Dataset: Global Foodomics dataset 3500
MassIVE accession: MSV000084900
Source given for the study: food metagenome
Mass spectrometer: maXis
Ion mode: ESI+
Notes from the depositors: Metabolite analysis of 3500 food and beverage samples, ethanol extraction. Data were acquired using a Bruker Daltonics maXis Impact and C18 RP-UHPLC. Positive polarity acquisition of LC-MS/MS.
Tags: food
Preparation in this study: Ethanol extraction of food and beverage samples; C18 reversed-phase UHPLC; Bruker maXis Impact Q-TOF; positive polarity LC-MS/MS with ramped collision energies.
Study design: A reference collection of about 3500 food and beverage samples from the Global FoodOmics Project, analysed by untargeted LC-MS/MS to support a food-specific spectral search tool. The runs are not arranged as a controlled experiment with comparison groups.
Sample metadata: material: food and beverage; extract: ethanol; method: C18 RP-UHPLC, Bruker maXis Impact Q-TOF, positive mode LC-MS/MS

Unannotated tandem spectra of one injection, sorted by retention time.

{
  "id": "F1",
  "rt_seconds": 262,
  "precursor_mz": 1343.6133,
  "ions": [[133.0476,23],[145.0502,34],[163.0603,77],[255.2102,37],[259.0822,33],[271.2055,65],[273.2215,32],[295.1013,110],[325.1132,73],[381.3151,82],[382.3193,29],[395.2954,44],[399.3253,181],[400.3295,43],[413.3051,999],[414.3090,291],[415.3192,211],[416.3261,50],[417.3364,135],[418.3419,41],[435.3472,39],[457.1548,23],[561.3774,24],[575.3573,190],[576.3632,70],[577.3711,56],[579.3877,52],[580.3898,21],[597.4014,38],[729.4409,28],[737.4108,25],[869.4506,20],[899.4645,23],[1031.5085,21]]
}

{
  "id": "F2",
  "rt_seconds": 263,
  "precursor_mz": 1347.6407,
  "ions": [[163.0597,49],[273.2216,91],[295.1018,87],[325.1137,45],[381.3145,23],[399.3261,68],[413.3059,49],[414.3088,22],[415.3210,999],[416.3243,289],[417.3353,288],[418.3389,76],[457.1552,22],[549.3793,21],[577.3733,155],[578.3763,55],[579.3880,81],[580.3920,26],[711.4291,23],[1033.5210,22]]
}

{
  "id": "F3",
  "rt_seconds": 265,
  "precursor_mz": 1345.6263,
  "ions": [[133.0503,22],[145.0495,26],[163.0605,66],[259.0810,25],[273.2220,59],[295.1023,88],[325.1127,57],[383.3315,40],[399.3263,26],[401.3413,124],[402.3458,33],[415.3213,999],[416.3240,291],[417.3348,145],[418.3412,30],[419.3520,77],[437.3625,37],[563.3947,29],[577.3738,137],[578.3768,41],[579.3849,44],[599.4121,39],[731.4611,22]]
}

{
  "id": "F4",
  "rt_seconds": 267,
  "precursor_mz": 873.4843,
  "ions": [[125.0956,36],[127.1146,23],[133.0493,26],[145.0503,38],[169.1237,84],[213.1660,28],[215.1790,108],[233.1884,53],[255.2077,23],[381.3117,44],[397.3113,46],[399.3250,85],[400.3311,31],[415.3226,39],[417.3393,104],[418.3422,43],[435.2718,42],[559.3610,27],[561.3785,58],[562.3821,31],[577.3772,244],[578.3756,93],[579.3895,999],[580.3934,382],[581.3993,98]]
}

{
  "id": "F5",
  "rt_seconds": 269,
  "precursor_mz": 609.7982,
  "ions": [[115.0382,23],[124.1145,17],[127.0405,37],[145.0500,34],[161.1333,27],[163.0383,148],[255.2138,25],[273.0811,25],[273.2213,17],[289.0684,20],[303.0527,26],[307.0830,18],[416.3526,27],[435.2780,22],[528.7708,31],[529.2682,25],[538.2365,55],[538.7354,43],[578.4060,102],[579.4171,22],[600.7922,64],[601.2919,51],[601.7997,24],[609.7977,999]]
}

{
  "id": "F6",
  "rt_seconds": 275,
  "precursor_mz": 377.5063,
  "ions": [[117.0340,101],[135.0439,237],[145.0282,198],[163.0382,999],[164.0402,64],[187.0311,49],[193.0180,63],[213.0077,38],[218.9957,122],[237.0080,258],[255.0190,293],[273.0289,513],[274.0348,52],[291.0276,44]]
}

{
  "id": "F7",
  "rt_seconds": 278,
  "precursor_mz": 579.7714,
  "ions": [[114.0541,88],[127.0380,87],[135.0767,85],[161.1329,172],[162.1351,91],[163.0366,63],[193.0858,99],[273.2195,71],[457.2100,999],[457.7060,382],[458.2143,153],[458.3283,64],[458.7144,62],[479.1315,59],[526.7504,67],[527.2578,88],[535.2451,54],[535.7505,82],[540.7587,125],[541.2563,119],[542.2590,68],[542.7512,78],[543.7562,66],[549.7574,837],[550.2604,582],[550.7642,191],[551.2697,72],[570.7654,85],[579.7723,201]]
}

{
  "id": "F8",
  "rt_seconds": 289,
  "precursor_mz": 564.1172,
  "ions": [[147.0443,264],[148.0434,34],[153.0177,403],[261.0495,37],[273.0752,999],[274.0788,235],[295.0561,140],[296.0587,27],[303.0508,49],[305.0333,65],[306.0312,28],[311.0184,69],[312.0281,31],[323.0408,50],[329.0340,272],[330.0377,27],[347.0447,523],[348.0481,84],[365.0549,382],[366.0583,70],[475.0625,44],[481.0434,28],[541.0830,33],[559.0919,32],[560.0937,31]]
}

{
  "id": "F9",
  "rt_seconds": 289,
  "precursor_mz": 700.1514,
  "ions": [[147.0435,124],[153.0174,151],[273.0754,999],[274.0788,165],[275.0827,21],[303.0546,27],[311.0246,30],[321.0665,23],[323.0488,24],[329.0331,104],[330.0390,22],[347.0439,208],[348.0461,40],[365.0551,200],[366.0541,26],[475.0694,32],[481.0386,23],[539.1045,33],[541.0851,22],[557.1136,29],[559.0875,47],[583.0884,88],[584.0953,32],[601.1027,212],[602.1055,83]]
}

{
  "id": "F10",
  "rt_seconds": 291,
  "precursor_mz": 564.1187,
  "ions": [[271.0398,36],[273.0760,52],[289.0479,32],[315.1920,171],[316.1964,51],[343.1884,26],[365.0561,35],[459.2380,36],[477.2463,251],[478.2519,54],[501.2457,48],[502.2424,27],[519.2576,999],[520.2573,243],[521.2637,39],[545.2314,56]]
}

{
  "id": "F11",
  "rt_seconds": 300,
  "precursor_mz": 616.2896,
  "ions": [[125.0968,150],[133.1004,153],[140.1072,141],[145.0587,744],[155.1075,199],[162.0185,250],[179.0475,394],[293.2137,151],[308.0925,248],[331.9534,176],[353.9565,153],[393.9726,380],[413.9767,236],[415.9720,153],[435.2697,179],[455.9914,260],[469.2355,281],[475.9943,283],[477.9933,468],[540.0076,999],[558.0193,362]]
}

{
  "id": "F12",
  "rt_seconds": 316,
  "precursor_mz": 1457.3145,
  "ions": [[86.0957,43],[116.0705,108],[136.0744,29],[143.1196,47],[187.1437,51],[215.1379,33],[216.1004,29],[229.1548,113],[244.0917,27],[254.1496,26],[272.1603,62],[341.2207,22],[367.2344,24],[1380.9144,31],[1381.2603,36],[1381.6030,43],[1381.9227,30],[1409.9666,28],[1412.6282,27],[1412.9452,27],[1413.2817,46],[1418.2762,30],[1418.6260,79],[1418.9592,124],[1419.2867,112],[1419.6237,88],[1419.9530,61],[1420.3003,39],[1447.9980,33],[1450.9641,32],[1451.3010,48],[1451.6407,61],[1451.9778,54],[1452.3060,41],[1452.6556,23],[1457.3123,999]]
}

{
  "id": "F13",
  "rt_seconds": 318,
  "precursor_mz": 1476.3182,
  "ions": [[86.0973,81],[116.0703,225],[143.1152,142],[171.1120,128],[187.1439,137],[211.1800,57],[215.1380,62],[227.1727,40],[229.1559,193],[244.0909,43],[254.1481,64],[272.1577,73],[1399.6121,43],[1400.2880,40],[1432.2953,42],[1432.9060,44],[1437.6283,112],[1437.9746,140],[1438.2911,131],[1438.6205,93],[1438.9515,48],[1439.3130,56],[1457.3126,53],[1457.6510,49],[1464.3055,77],[1464.6406,42],[1464.9857,54],[1465.3251,65],[1465.6364,41],[1469.9653,76],[1470.3071,93],[1470.6245,93],[1470.9650,42],[1471.3010,49],[1472.6342,55],[1476.3201,999]]
}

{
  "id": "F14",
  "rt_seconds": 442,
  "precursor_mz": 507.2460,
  "ions": [[124.9370,151],[170.9793,357],[205.0261,31],[227.0076,115],[245.0161,52],[263.0277,29],[325.2118,69],[461.2054,108],[462.2112,24],[479.2061,39],[507.2477,999]]
}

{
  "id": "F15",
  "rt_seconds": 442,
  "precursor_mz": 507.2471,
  "ions": [[124.9379,154],[170.9781,443],[227.0045,43],[245.0154,31],[325.2089,39],[461.2030,144],[479.2116,55],[507.2469,999]]
}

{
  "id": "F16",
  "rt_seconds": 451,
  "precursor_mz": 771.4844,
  "ions": [[769.4739,57],[771.4865,999]]
}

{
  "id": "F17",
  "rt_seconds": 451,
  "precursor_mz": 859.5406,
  "ions": [[283.0192,104],[855.5036,18],[857.5127,23],[859.5394,999]]
}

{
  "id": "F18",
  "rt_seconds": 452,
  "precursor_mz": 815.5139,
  "ions": [[758.4745,13],[815.5123,999]]
}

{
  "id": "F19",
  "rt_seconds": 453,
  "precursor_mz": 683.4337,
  "ions": [[683.4341,999]]
}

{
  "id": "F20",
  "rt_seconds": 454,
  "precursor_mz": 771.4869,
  "ions": [[769.4862,15],[771.4869,999]]
}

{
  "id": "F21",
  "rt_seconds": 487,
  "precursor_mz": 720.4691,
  "ions": [[95.0848,122],[123.1184,78],[135.1159,114],[147.1175,100],[148.9968,176],[149.1297,139],[261.2213,68],[319.2598,78],[337.2734,127],[519.2740,87],[571.4717,60],[593.4512,92],[594.4492,51],[595.4717,248],[596.4706,101],[597.4878,999],[598.4915,344],[599.5005,320],[619.4727,77],[621.4868,197],[622.4838,85],[717.3968,95],[717.4514,62],[720.4606,98]]
}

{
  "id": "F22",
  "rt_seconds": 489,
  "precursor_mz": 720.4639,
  "ions": [[107.0848,50],[109.1040,49],[121.1014,97],[123.1156,98],[135.1150,76],[148.9987,168],[149.1314,49],[161.1331,58],[183.0460,69],[184.0720,59],[261.2227,110],[262.2222,50],[263.2348,94],[335.2571,97],[337.2729,156],[439.2133,47],[519.2640,46],[519.2980,51],[571.4708,65],[576.5073,66],[593.4361,69],[595.4711,151],[596.4746,67],[597.4885,999],[598.4913,313],[599.5054,290],[600.5007,79],[619.4675,56],[621.4894,169],[622.4905,52],[717.4189,78],[718.4208,95],[720.4617,58]]
}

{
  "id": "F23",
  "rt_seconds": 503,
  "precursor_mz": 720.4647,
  "ions": [[81.0713,52],[93.0706,45],[95.0849,29],[107.0852,27],[109.1018,46],[121.1012,75],[123.1157,72],[133.1029,65],[135.1143,41],[147.1166,50],[148.9974,114],[149.1309,43],[155.0111,45],[175.1498,39],[183.0432,68],[245.2282,37],[261.2224,91],[263.2357,107],[317.2447,32],[335.2578,105],[336.2602,36],[337.2729,132],[541.3895,32],[571.4722,29],[593.4612,90],[594.4542,32],[595.4716,71],[596.4749,30],[597.4882,999],[598.4948,353],[599.5065,341],[600.5144,77],[621.4844,170],[622.4883,77],[717.4557,28],[720.4660,82]]
}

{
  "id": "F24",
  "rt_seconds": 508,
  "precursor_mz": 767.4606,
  "ions": [[170.9809,59],[323.1944,44],[325.2115,44],[465.2406,34],[487.2231,51],[489.2393,55],[765.4407,42],[765.5339,144],[767.4612,999]]
}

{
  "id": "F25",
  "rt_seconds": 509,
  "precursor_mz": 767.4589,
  "ions": [[170.9814,38],[195.0038,65],[323.1953,107],[325.2090,82],[465.2339,44],[467.2559,70],[487.2235,45],[489.2343,128],[765.5285,47],[767.4609,999]]
}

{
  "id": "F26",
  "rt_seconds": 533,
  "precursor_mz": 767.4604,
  "ions": [[170.9784,50],[195.0032,25],[211.0066,14],[323.1956,67],[324.2018,14],[325.2110,74],[326.2099,22],[337.2789,17],[338.2758,16],[426.2292,19],[427.2380,17],[433.2102,15],[458.2358,32],[459.2349,23],[465.2397,49],[466.2428,21],[467.2522,48],[468.2567,20],[487.2163,56],[488.2207,18],[489.2358,90],[490.2373,27],[765.4696,13],[767.4602,999]]
}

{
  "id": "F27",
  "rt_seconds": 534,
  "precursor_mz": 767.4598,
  "ions": [[120.9663,37],[170.9795,48],[194.9983,24],[323.1940,82],[324.2000,22],[325.2108,109],[329.2626,13],[337.2723,29],[338.2784,31],[427.2467,31],[428.2404,23],[458.2465,16],[459.2413,22],[465.2430,52],[467.2504,62],[468.2606,15],[487.2234,83],[488.2124,15],[489.2331,100],[490.2420,23],[767.4614,999]]
}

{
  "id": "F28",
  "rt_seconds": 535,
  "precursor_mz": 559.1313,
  "ions": [[225.0440,26],[226.0432,26],[301.0543,25],[559.1307,999]]
}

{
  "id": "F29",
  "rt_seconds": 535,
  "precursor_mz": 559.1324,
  "ions": [[223.0629,43],[559.1320,999]]
}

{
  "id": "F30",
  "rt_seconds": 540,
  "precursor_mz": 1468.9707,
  "ions": [[148.9960,122],[306.2802,114],[307.2810,38],[337.2744,57],[465.2402,33],[597.4827,47],[598.4869,33],[600.5150,32],[619.4673,237],[620.4729,112],[621.4767,33],[622.4955,26],[741.4427,40],[742.4437,72],[743.4634,47],[745.4789,999],[746.4811,387],[747.4948,219],[748.4975,99],[767.4525,50],[768.4647,40],[769.4793,31],[802.5352,32]]
}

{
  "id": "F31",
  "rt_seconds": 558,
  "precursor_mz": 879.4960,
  "ions": [[286.9909,999],[287.9911,69],[305.0013,129],[461.2039,59],[741.4426,63],[763.4155,50],[765.4589,42],[767.4552,193],[877.4871,126],[879.5002,714]]
}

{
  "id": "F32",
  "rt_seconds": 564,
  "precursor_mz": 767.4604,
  "ions": [[170.9799,52],[184.0715,182],[195.0034,59],[323.1945,64],[324.2055,19],[325.2142,122],[431.2000,19],[465.2339,75],[467.2520,113],[468.2480,31],[487.2259,61],[488.2227,20],[489.2356,142],[490.2401,45],[593.4569,28],[667.5314,22],[765.4671,36],[767.4593,999]]
}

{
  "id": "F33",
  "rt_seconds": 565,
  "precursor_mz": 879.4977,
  "ions": [[286.9903,767],[287.9929,41],[304.9987,109],[461.2032,34],[623.2671,51],[741.4404,34],[743.4547,25],[763.4327,46],[767.4632,53],[877.4938,84],[879.4956,999]]
}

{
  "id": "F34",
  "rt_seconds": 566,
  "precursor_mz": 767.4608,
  "ions": [[170.9784,58],[184.0733,143],[195.0047,68],[306.2789,22],[323.1965,66],[325.2100,115],[326.2128,33],[465.2371,45],[466.2378,22],[467.2516,91],[468.2580,41],[487.2205,100],[488.2269,22],[489.2370,124],[490.2354,42],[765.4627,22],[767.4583,999]]
}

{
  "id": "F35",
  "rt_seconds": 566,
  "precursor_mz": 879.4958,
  "ions": [[268.9786,23],[283.0187,40],[286.9903,739],[287.9937,65],[305.0016,78],[437.2067,36],[461.2083,44],[741.4394,43],[743.4428,34],[763.4254,31],[767.4573,62],[877.4854,49],[879.4949,999]]
}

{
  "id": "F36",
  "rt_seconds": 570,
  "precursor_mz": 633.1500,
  "ions": [[223.0641,15],[224.0676,20],[225.0485,12],[299.0609,10],[301.0607,14],[356.0751,13],[357.0659,28],[358.0702,10],[361.0263,16],[633.1501,999]]
}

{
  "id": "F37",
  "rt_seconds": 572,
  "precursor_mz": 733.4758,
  "ions": [[148.9992,187],[184.0737,999],[185.0764,112],[585.4881,55],[586.4993,50],[607.4730,134],[608.4700,126],[730.5312,79],[733.4736,266]]
}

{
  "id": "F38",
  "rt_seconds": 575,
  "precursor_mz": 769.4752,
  "ions": [[170.9798,45],[184.0718,68],[195.0038,55],[323.1987,43],[325.2146,135],[326.2162,29],[465.2369,71],[467.2559,138],[468.2610,30],[487.2279,35],[489.2331,172],[490.2432,35],[595.4702,27],[767.3082,30],[767.4586,519],[769.4756,999]]
}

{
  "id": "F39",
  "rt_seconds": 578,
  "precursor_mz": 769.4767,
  "ions": [[170.9781,75],[184.0726,51],[195.0049,65],[325.2107,191],[326.2138,30],[433.2053,25],[467.2548,80],[468.2607,49],[489.2359,151],[490.2379,53],[573.4863,25],[595.4564,17],[645.4815,18],[767.4627,239],[769.4766,999]]
}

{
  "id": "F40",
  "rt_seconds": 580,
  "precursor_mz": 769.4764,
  "ions": [[170.9795,34],[184.0742,32],[195.0033,73],[323.1952,19],[325.2121,107],[326.2126,18],[433.2095,13],[467.2551,83],[468.2537,22],[489.2387,106],[490.2404,44],[767.4666,141],[769.4764,999]]
}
